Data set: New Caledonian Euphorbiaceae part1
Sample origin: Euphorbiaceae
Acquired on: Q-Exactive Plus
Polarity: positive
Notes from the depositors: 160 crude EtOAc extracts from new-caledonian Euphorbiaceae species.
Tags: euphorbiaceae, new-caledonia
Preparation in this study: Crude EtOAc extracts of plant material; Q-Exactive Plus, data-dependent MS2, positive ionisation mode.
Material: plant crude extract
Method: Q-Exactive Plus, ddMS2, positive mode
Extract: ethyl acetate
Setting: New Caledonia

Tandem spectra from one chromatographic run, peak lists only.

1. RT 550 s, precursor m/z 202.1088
- vs over 60%: 161.0821
- m 5 to 25%: 120.0558 / 202.1089 / 162.0861 / 179.0924 / 79.0296 / 93.0452
- w up to 5%: 121.0641 / 134.0713 / 119.0605 / 145.1011 / 159.1164 / 96.0446 / 95.0607

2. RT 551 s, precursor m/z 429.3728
- vs over 60%: 165.0909
- m 5 to 25%: 57.0706 / 163.1116 / 71.0861 / 177.0909 / 191.1065 / 205.1221 / 149.0960 / 85.1016 / 166.0941 / 95.0859 / 219.1378 / 81.0703 / 175.1116 / 69.0705
- w up to 5%: 201.1269 / 109.1014 / 187.1114

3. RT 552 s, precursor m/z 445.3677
- vs over 60%: 139.0753 / 69.0704 / 83.0860
- s 25 to 60%: 57.0706 / 81.0704 / 95.0859 / 97.1015 / 165.0909 / 71.0861 / 109.1014 / 55.0549 / 151.0751 / 107.0858 / 111.1171
- m 5 to 25%: 85.1016 / 203.1066 / 93.0702 / 121.1012

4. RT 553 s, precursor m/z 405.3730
- vs over 60%: 139.0752
- s 25 to 60%: 93.0702 / 153.0908 / 95.0858 / 405.3725 / 111.0806 / 167.1064 / 181.1220 / 57.0705 / 71.0861 / 195.1378
- m 5 to 25%: 209.1534 / 85.1016 / 223.1689 / 63.8968 / 157.0857 / 237.1846 / 279.2309

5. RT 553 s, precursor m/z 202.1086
- vs over 60%: 161.0820
- m 5 to 25%: 120.0558 / 202.1094 / 179.0931 / 93.0452 / 162.0866 / 79.0295
- w up to 5%: 134.0713 / 121.0634 / 119.0606 / 68.0501 / 145.1007 / 159.1169 / 175.0976 / 95.0607

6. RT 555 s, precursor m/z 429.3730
- vs over 60%: 165.0909
- m 5 to 25%: 57.0706 / 163.1116 / 71.0861 / 191.1065 / 205.1221 / 177.0909 / 149.0960 / 85.1016 / 95.0858 / 175.1116 / 166.0942 / 81.0704 / 69.0705 / 219.1373
- w up to 5%: 83.0859 / 109.1013 / 164.0829

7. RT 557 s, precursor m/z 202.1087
- vs over 60%: 161.0823
- m 5 to 25%: 120.0559 / 202.1091 / 63.9246 / 93.0453 / 179.0930 / 79.0296
- w up to 5%: 162.0869 / 121.0640 / 134.0713 / 95.0609 / 145.1015 / 68.0500 / 119.0606 / 96.0448 / 159.1167 / 54.0345

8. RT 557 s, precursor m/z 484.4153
- vs over 60%: 69.0705 / 81.0704 / 84.0812 / 95.0859
- s 25 to 60%: 107.0857 / 109.1013 / 121.1013 / 93.0704 / 135.1173
- m 5 to 25%: 126.0913 / 123.1166 / 133.1011 / 67.0547 / 152.1430 / 108.0810 / 119.0854 / 70.0657 / 149.1326

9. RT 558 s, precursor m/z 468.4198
- vs over 60%: 69.0705 / 81.0704 / 110.0967 / 95.0859
- s 25 to 60%: 109.1014 / 107.0860 / 121.1014 / 93.0703 / 135.1167 / 63.9406
- m 5 to 25%: 119.0856 / 123.1171 / 147.1170 / 67.0548 / 178.1590 / 161.1324 / 149.1324 / 133.1009

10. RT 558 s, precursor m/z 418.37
- vs over 60%: 151.0753 / 150.0680
- s 25 to 60%: 152.0792 / 191.1071 / 192.1105
- m 5 to 25%: 153.0804 / 418.3730 / 57.0707 / 178.0948 / 193.1132 / 163.0758 / 122.0732 / 177.0915 / 71.0863
- w up to 5%: 164.0797 / 69.0706 / 150.0995 / 83.0862

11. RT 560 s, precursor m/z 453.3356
- vs over 60%: 453.3342
- s 25 to 60%: 188.0449 / 187.0370
- w up to 5%: 318.7914 / 189.0517 / 308.8080 / 336.8035 / 189.0917 / 187.0745 / 285.8183 / 95.0857 / 303.9047 / 326.8203 / 89.0601 / 69.0707

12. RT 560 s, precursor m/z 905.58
- vs over 60%: 627.2831 / 567.2622
- s 25 to 60%: 626.2755
- m 5 to 25%: 628.2869 / 595.2574 / 568.2656 / 493.2228 / 596.2618 / 507.2411 / 63.9126 / 566.2524 / 494.2292
- w up to 5%: 535.2351 / 565.2473 / 553.2477 / 539.2581 / 538.2584 / 609.2734

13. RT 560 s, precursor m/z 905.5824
- vs over 60%: 627.2825 / 567.2618
- s 25 to 60%: 628.2861 / 568.2651
- m 5 to 25%: 626.2755 / 595.2574 / 596.2603 / 629.2911 / 494.2317 / 493.2257 / 507.2415 / 569.2673
- w up to 5%: 566.2529 / 553.2458 / 495.2353 / 554.2516 / 535.2332 / 526.2538

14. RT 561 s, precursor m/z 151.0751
- vs over 60%: 151.0752
- s 25 to 60%: 123.0805
- m 5 to 25%: 95.0858 / 67.0547 / 135.1039
- w up to 5%: 111.0795 / 105.0700 / 110.0718 / 124.0851 / 93.0701 / 108.0570 / 81.0701

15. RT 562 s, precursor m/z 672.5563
- vs over 60%: 165.0909
- m 5 to 25%: 181.1222 / 111.0442 / 203.1065 / 217.1220 / 163.1118 / 166.0941
- w up to 5%: 135.1168 / 205.1223 / 71.0861 / 57.0706 / 177.0913 / 95.0858 / 145.1012 / 191.1064 / 69.0706 / 125.0600 / 175.0755

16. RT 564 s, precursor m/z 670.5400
- vs over 60%: 165.0909
- m 5 to 25%: 181.1221 / 111.0445 / 203.1065 / 217.1221 / 163.1116 / 81.0703 / 135.1171
- w up to 5%: 95.0860 / 145.1010 / 205.1230 / 93.0700 / 166.0948 / 107.0856 / 71.0860 / 69.0703 / 85.1018 / 109.1014

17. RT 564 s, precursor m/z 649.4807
- vs over 60%: 468.3577 / 649.4805 / 204.1119
- m 5 to 25%: 469.3609 / 147.0419 / 200.0810
- w up to 5%: 243.0985 / 185.0568 / 95.0860 / 257.1140 / 271.1318 / 450.3474 / 186.0646 / 205.1175 / 81.0704 / 180.1640 / 355.2278 / 494.1842

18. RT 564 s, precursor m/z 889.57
- vs over 60%: 532.2429
- s 25 to 60%: 531.2396 / 560.2375 / 592.2643 / 516.2481 / 533.2462 / 504.2472 / 550.2537 / 559.2348
- m 5 to 25%: 486.2397 / 515.2437 / 549.2491 / 503.2445 / 485.2325 / 591.2601 / 561.2404 / 610.2760 / 551.2571

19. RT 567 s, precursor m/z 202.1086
- vs over 60%: 161.0819
- m 5 to 25%: 120.0557 / 202.1092 / 63.9394 / 162.0858 / 179.0923
- w up to 5%: 93.0449 / 79.0295 / 121.0633 / 134.0714 / 119.0608 / 145.1012 / 95.0605 / 159.1169 / 175.0975 / 147.1168 / 68.0501 / 96.0449

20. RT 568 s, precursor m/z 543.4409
- vs over 60%: 165.0909
- m 5 to 25%: 205.1219 / 187.0753 / 69.0704 / 203.1063 / 81.0704 / 164.0829 / 83.0858 / 71.0860 / 177.0908 / 95.0857 / 117.0911 / 149.0958 / 109.1011 / 191.1065 / 97.1013
- w up to 5%: 163.1113 / 116.0705

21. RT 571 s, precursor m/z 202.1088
- vs over 60%: 161.0821
- m 5 to 25%: 120.0559 / 202.1092 / 179.0925 / 93.0452
- w up to 5%: 162.0875 / 79.0296 / 121.0639 / 119.0604 / 95.0607 / 134.0711 / 68.0500 / 175.0977 / 145.1012 / 149.0821

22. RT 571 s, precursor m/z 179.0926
- vs over 60%: 137.0820
- s 25 to 60%: 95.0606
- m 5 to 25%: 56.0137 / 97.0399 / 179.0930 / 136.0869 / 138.1024 / 110.0715
- w up to 5%: 68.0501 / 161.0816 / 162.1017 / 120.0557 / 138.0856 / 96.0558 / 112.0870 / 97.0761 / 122.0713 / 121.0760

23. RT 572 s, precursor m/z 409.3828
- vs over 60%: 95.0858 / 137.1323 / 81.0703
- s 25 to 60%: 109.1013 / 123.1169 / 121.1012
- m 5 to 25%: 135.1167 / 107.0857 / 149.1323 / 69.0704 / 133.1012 / 163.1477 / 161.1324 / 119.0854 / 147.1165 / 93.0702 / 63.8968 / 175.1480

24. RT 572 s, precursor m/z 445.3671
- vs over 60%: 179.0699 / 151.0750 / 69.0705 / 57.0705 / 83.0858 / 139.0753 / 71.0861 / 95.0857 / 97.1013
- s 25 to 60%: 81.0703 / 137.0600 / 181.0853 / 85.1016 / 111.1170 / 445.3668 / 55.0548 / 107.0857 / 165.0912

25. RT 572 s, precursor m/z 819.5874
- vs over 60%: 655.5419
- s 25 to 60%: 187.0361 / 656.5441
- m 5 to 25%: 671.5358 / 819.5861
- w up to 5%: 95.0857 / 101.0714 / 69.0705 / 159.1168 / 93.0700 / 107.0856 / 637.5294 / 59.0610 / 363.0317 / 147.1162 / 67.0549 / 115.8710 / 107.0247

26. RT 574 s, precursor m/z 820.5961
- vs over 60%: 671.5372
- s 25 to 60%: 655.5446 / 656.5443 / 187.0364 / 672.5420
- m 5 to 25%: 411.2865 / 820.5925
- w up to 5%: 419.3264 / 479.3485 / 670.5267 / 147.0783 / 770.3494 / 244.1791 / 657.5366 / 165.0905 / 343.2226 / 789.5717 / 479.9318

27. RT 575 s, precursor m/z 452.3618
- vs over 60%: 187.0364
- s 25 to 60%: 186.0650 / 452.3617 / 318.7922 / 336.8025
- m 5 to 25%: 308.8082 / 226.8930 / 208.8830 / 285.8158 / 187.0692 / 356.3961 / 212.2213 / 265.0518 / 201.9600

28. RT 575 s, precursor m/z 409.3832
- vs over 60%: 95.0860 / 137.1326 / 81.0704
- s 25 to 60%: 109.1015 / 123.1172
- m 5 to 25%: 135.1167 / 63.8924 / 121.1013 / 107.0859 / 149.1324 / 69.0704 / 215.1795 / 147.1170 / 133.1013 / 163.1476 / 119.0859 / 229.1951 / 175.1483

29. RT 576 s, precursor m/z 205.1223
- vs over 60%: 205.1224
- m 5 to 25%: 135.0805 / 177.1274 / 190.0986 / 187.1119 / 159.1168 / 149.0962 / 189.0904 / 163.1117 / 107.0859
- w up to 5%: 163.0751 / 121.1013 / 135.1164 / 149.1326 / 111.0442 / 177.0910 / 131.0855 / 161.0961

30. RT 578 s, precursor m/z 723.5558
- vs over 60%: 165.0911
- s 25 to 60%: 137.0598
- m 5 to 25%: 203.1065 / 262.2530 / 95.0860 / 495.3450 / 69.0706 / 217.1219 / 199.1108
- w up to 5%: 83.0860 / 111.0442 / 81.0704 / 205.1223 / 149.0963 / 277.1797 / 109.1017 / 463.3181 / 231.1747

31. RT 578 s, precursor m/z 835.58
- vs over 60%: 671.5371
- s 25 to 60%: 187.0365 / 672.5414 / 835.5810
- m 5 to 25%: 639.5112
- w up to 5%: 81.0704 / 571.4531 / 107.0855 / 194.8690 / 351.2631 / 487.3805 / 653.5215 / 69.0706 / 95.0858

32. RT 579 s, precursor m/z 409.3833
- vs over 60%: 95.0858 / 137.1323 / 81.0703
- s 25 to 60%: 109.1014 / 123.1168 / 135.1168 / 121.1012
- m 5 to 25%: 107.0857 / 149.1324 / 69.0704 / 163.1479 / 93.0703 / 57.0706 / 133.1012 / 119.0857 / 161.1321 / 147.1170 / 83.0859

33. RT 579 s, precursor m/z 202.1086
- vs over 60%: 161.0821
- m 5 to 25%: 120.0558 / 202.1091 / 63.9942 / 93.0452 / 79.0296 / 162.0867
- w up to 5%: 179.0921 / 121.0642 / 119.0605 / 134.0714 / 95.0608 / 145.1010 / 159.1172 / 68.0502 / 63.9907 / 175.0978 / 105.0703

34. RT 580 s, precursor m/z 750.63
- vs over 60%: 750.6305
- w up to 5%: 95.0862 / 81.0705 / 93.0703 / 465.3575 / 69.0707 / 495.3458 / 165.0895 / 107.0859 / 65.0178

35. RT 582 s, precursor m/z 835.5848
- vs over 60%: 671.5368
- s 25 to 60%: 187.0362 / 672.5418
- m 5 to 25%: 835.5795 / 81.0704 / 639.5013
- w up to 5%: 95.0861 / 107.0859 / 85.0767 / 109.1017 / 133.1013 / 105.0702 / 404.8062 / 119.0859 / 69.0706 / 378.2556 / 93.0706 / 143.1473

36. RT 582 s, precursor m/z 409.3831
- vs over 60%: 95.0858 / 137.1323 / 81.0703
- s 25 to 60%: 109.1013 / 123.1168 / 135.1167 / 107.0857 / 121.1012
- m 5 to 25%: 149.1323 / 69.0704 / 119.0858 / 83.0860 / 163.1481 / 161.1325 / 133.1011 / 93.0701 / 67.0548 / 147.1164

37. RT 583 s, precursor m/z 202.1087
- vs over 60%: 161.0821
- m 5 to 25%: 120.0559 / 202.1091 / 93.0451 / 179.0926
- w up to 5%: 121.0642 / 162.0866 / 79.0298 / 134.0709 / 119.0607 / 175.0980 / 68.0500 / 159.1174 / 95.0605 / 92.0498 / 145.1005

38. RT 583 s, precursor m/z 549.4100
- vs over 60%: 119.0857 / 95.0858 / 69.0705 / 121.1011 / 133.0648 / 133.1012 / 81.0704 / 93.0704 / 145.1013 / 107.0858
- s 25 to 60%: 147.1169 / 105.0701 / 123.1171 / 109.1016 / 157.1017 / 159.1169 / 183.1172 / 171.1169

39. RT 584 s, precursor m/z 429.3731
- vs over 60%: 165.0908
- m 5 to 25%: 57.0705 / 163.1117 / 205.1221 / 191.1066 / 177.0908 / 71.0861 / 149.0959 / 164.0830 / 85.1015 / 166.0943 / 175.1114 / 95.0858 / 219.1380
- w up to 5%: 81.0703 / 109.1013 / 69.0704 / 201.1281

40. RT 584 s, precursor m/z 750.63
- vs over 60%: 750.6294
- w up to 5%: 81.0703 / 465.3549 / 93.0705 / 107.0859 / 362.8787 / 61.9890 / 72.9871 / 463.3558 / 736.2133 / 498.4144 / 252.0973 / 147.0121 / 368.4229 / 109.1019

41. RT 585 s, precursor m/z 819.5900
- vs over 60%: 655.5421
- s 25 to 60%: 187.0366 / 671.5361
- m 5 to 25%: 656.5443 / 563.4250 / 81.0703
- w up to 5%: 549.4493 / 188.0407 / 121.1010 / 95.0859 / 147.1167 / 123.1168 / 93.0705 / 109.1016 / 443.7265 / 291.9719 / 453.8709 / 116.9125

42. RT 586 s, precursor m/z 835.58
- vs over 60%: 671.5368
- s 25 to 60%: 835.5786 / 187.0368 / 63.9849 / 672.5429
- m 5 to 25%: 639.5059 / 312.1326 / 295.1304 / 81.0703
- w up to 5%: 95.0860 / 109.1012 / 107.0861 / 313.1396 / 314.1462 / 803.5557 / 606.4538 / 69.0704 / 165.0907

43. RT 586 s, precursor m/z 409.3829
- vs over 60%: 95.0859 / 137.1325 / 81.0704 / 109.1014
- s 25 to 60%: 123.1170 / 121.1012 / 135.1166 / 107.0860
- m 5 to 25%: 149.1326 / 69.0704 / 163.1480 / 63.9391 / 133.1012 / 203.1794 / 93.0702 / 147.1167 / 83.0858 / 63.9429

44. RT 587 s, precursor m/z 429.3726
- vs over 60%: 165.0909
- m 5 to 25%: 57.0705 / 163.1116 / 177.0908 / 191.1065 / 205.1220 / 71.0861 / 149.0960 / 85.1015 / 95.0858 / 175.1118 / 81.0703 / 166.0945 / 219.1375
- w up to 5%: 109.1014 / 164.0832 / 69.0704 / 137.0959

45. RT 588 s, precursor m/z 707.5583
- vs over 60%: 479.3495
- m 5 to 25%: 447.3245 / 480.3517 / 379.2621 / 707.5633
- w up to 5%: 107.0855 / 461.3393 / 675.5325 / 81.0703 / 95.0862 / 151.0754 / 93.0703 / 119.0854 / 313.2124 / 133.1013 / 69.0703 / 112.0875 / 145.1018

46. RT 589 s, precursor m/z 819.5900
- vs over 60%: 655.5424
- s 25 to 60%: 187.0365 / 656.5452
- m 5 to 25%: 819.5834
- w up to 5%: 671.5320 / 637.5262 / 95.0859 / 81.0704 / 188.0395 / 93.0702 / 121.1014 / 107.0859 / 229.9220 / 481.3623

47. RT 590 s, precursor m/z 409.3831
- vs over 60%: 95.0860 / 137.1325 / 81.0703
- s 25 to 60%: 109.1015 / 123.1172 / 121.1011 / 149.1322
- m 5 to 25%: 135.1168 / 107.0857 / 69.0705 / 147.1169 / 93.0704 / 163.1483 / 119.0856 / 203.1794 / 175.1483 / 161.1326 / 133.1012

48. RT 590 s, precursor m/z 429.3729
- vs over 60%: 165.0908
- m 5 to 25%: 57.0705 / 163.1115 / 205.1221 / 177.0908 / 191.1063 / 71.0861 / 149.0960 / 164.0830 / 85.1016 / 95.0858 / 81.0703 / 175.1113
- w up to 5%: 166.0940 / 219.1378 / 109.1014 / 69.0704 / 83.0859

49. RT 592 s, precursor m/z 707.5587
- vs over 60%: 479.3490
- m 5 to 25%: 480.3521 / 447.3226 / 707.5548 / 379.2586
- w up to 5%: 93.0697 / 109.1012 / 675.5304 / 461.3392 / 95.0860 / 135.1167 / 245.1502 / 81.0702 / 69.0704 / 121.1009 / 105.0704 / 241.1543 / 107.0854

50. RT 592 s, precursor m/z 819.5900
- vs over 60%: 655.5413
- s 25 to 60%: 187.0361 / 656.5432
- m 5 to 25%: 819.5825
- w up to 5%: 637.5322 / 671.5330 / 101.0713 / 657.5284 / 771.3027 / 95.0857 / 81.0706

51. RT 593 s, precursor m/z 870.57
- vs over 60%: 533.2552 / 593.2763
- s 25 to 60%: 592.2684
- m 5 to 25%: 459.2178 / 519.2386 / 460.2253
- w up to 5%: 492.2524 / 531.2402 / 532.2473 / 461.2331 / 577.2455 / 505.2194 / 520.2457 / 560.2418 / 491.2441 / 565.2829 / 591.2600 / 561.2504

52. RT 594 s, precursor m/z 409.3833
- vs over 60%: 95.0860 / 137.1324 / 109.1014 / 81.0704
- s 25 to 60%: 123.1170 / 135.1168 / 149.1324 / 121.1013
- m 5 to 25%: 63.9328 / 107.0859 / 69.0705 / 163.1480 / 161.1324 / 133.1014 / 175.1477 / 83.0861 / 203.1792 / 217.1952

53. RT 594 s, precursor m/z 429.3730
- vs over 60%: 165.0909
- m 5 to 25%: 57.0706 / 163.1117 / 205.1223 / 71.0861 / 191.1066 / 177.0909 / 149.0961 / 85.1016 / 95.0860 / 164.0833 / 109.1014 / 81.0704 / 175.1117 / 166.0943
- w up to 5%: 219.1381 / 69.0704 / 201.1274

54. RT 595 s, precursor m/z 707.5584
- vs over 60%: 495.2656 / 479.3492
- s 25 to 60%: 439.2030 / 496.2694
- m 5 to 25%: 440.2071 / 383.1427 / 480.3516 / 551.3276 / 707.5658 / 57.0705
- w up to 5%: 552.3365 / 447.3206 / 379.2589 / 107.0857 / 461.3364 / 384.1418 / 93.0702 / 497.2700

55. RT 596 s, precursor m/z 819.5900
- vs over 60%: 655.5415
- s 25 to 60%: 187.0363 / 656.5473
- m 5 to 25%: 819.5809 / 110.0714
- w up to 5%: 93.0702 / 654.5301 / 671.5281 / 107.0862 / 95.0855 / 783.5552 / 121.1012 / 188.0416 / 673.5480 / 71.9127 / 57.9461 / 112.0864 / 130.0346

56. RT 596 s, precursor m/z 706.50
- vs over 60%: 495.2656
- s 25 to 60%: 439.2030
- m 5 to 25%: 496.2692 / 383.1402 / 551.3287 / 479.3497 / 440.2067
- w up to 5%: 57.0706 / 552.3312 / 384.1429

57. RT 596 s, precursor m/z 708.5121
- vs over 60%: 495.2659
- s 25 to 60%: 439.2032 / 496.2695
- m 5 to 25%: 440.2069 / 551.3288 / 383.1400 / 479.3492 / 497.2726 / 57.0706 / 552.3319
- w up to 5%: 480.3532 / 384.1447 / 441.2108 / 481.3629 / 327.0778

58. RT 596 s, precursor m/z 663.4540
- vs over 60%: 439.2032 / 495.2658
- s 25 to 60%: 383.1405
- m 5 to 25%: 496.2693 / 57.0706 / 440.2065 / 327.0773
- w up to 5%: 384.1437 / 551.3282 / 663.4606 / 307.1084 / 147.1164 / 648.4269

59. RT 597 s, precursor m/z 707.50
- vs over 60%: 495.2664
- s 25 to 60%: 439.2037 / 496.2699
- m 5 to 25%: 440.2074 / 383.1407 / 551.3290 / 479.3500 / 57.0707
- w up to 5%: 552.3322 / 384.1438 / 497.2751 / 327.0762

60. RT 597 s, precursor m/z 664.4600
- vs over 60%: 439.2036 / 495.2662
- s 25 to 60%: 383.1408 / 496.2694 / 440.2069
- m 5 to 25%: 384.1441 / 57.0706 / 327.0773
- w up to 5%: 497.2728 / 551.3269 / 441.2100 / 328.0807 / 307.1098 / 552.3323 / 147.1166 / 251.0467 / 58.0736 / 363.1719
